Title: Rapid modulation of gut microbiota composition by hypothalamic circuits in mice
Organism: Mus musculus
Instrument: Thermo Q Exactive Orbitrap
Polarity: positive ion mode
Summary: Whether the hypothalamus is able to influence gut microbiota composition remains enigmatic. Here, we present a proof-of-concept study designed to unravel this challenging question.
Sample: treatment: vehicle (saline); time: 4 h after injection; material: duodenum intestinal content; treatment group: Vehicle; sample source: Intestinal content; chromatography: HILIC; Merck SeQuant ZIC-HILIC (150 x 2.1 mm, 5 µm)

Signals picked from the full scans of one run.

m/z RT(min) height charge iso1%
245.1859 3.60 3.1e4 - -
228.2684 3.65 1.7e6 1 15
343.1972 3.65 8.1e5 1 15
340.3206 3.65 6.3e5 - -
529.2941 3.65 4.8e5 1 40
371.2284 3.65 4.6e5 - -
358.3310 3.65 4.2e5 1 23
331.1608 3.65 3.0e5 - -
140.0705 3.65 2.3e5 - -
367.2376 3.65 2.0e5 - -
240.1228 3.65 2.0e5 - -
148.0349 3.65 1.9e5 - -
81.0423 3.65 1.0e5 - -
256.2632 3.65 1.0e5 - -
348.1875 3.65 9.8e4 - -
316.1863 3.65 9.0e4 - -
82.0527 3.65 7.5e4 - -
504.2069 3.65 7.5e4 - -
145.1084 3.65 4.6e4 - -
152.0583 3.65 4.3e4 - -
133.0607 3.71 1.1e6 - -
125.0961 3.71 1.1e6 1 7
647.3389 3.71 9.4e5 1 35
131.0161 3.71 7.4e5 - -
258.2788 3.71 6.9e5 - -
149.0423 3.71 4.3e5 - -
444.3836 3.71 3.3e5 1 29
149.0397 3.71 2.0e5 - -
115.0502 3.71 1.9e5 - -
102.0372 3.71 1.8e5 - -
151.0419 3.71 1.5e5 - -
286.1029 3.71 1.4e5 - -
151.0464 3.71 1.4e5 - -
414.1542 3.71 1.4e5 - -
189.0691 3.71 1.3e5 - -
154.0609 3.71 1.2e5 - -
430.3676 3.71 1.0e5 - -
240.1955 3.71 9.7e4 - -
651.3461 3.71 9.7e4 - -
257.1129 3.71 8.9e4 - -
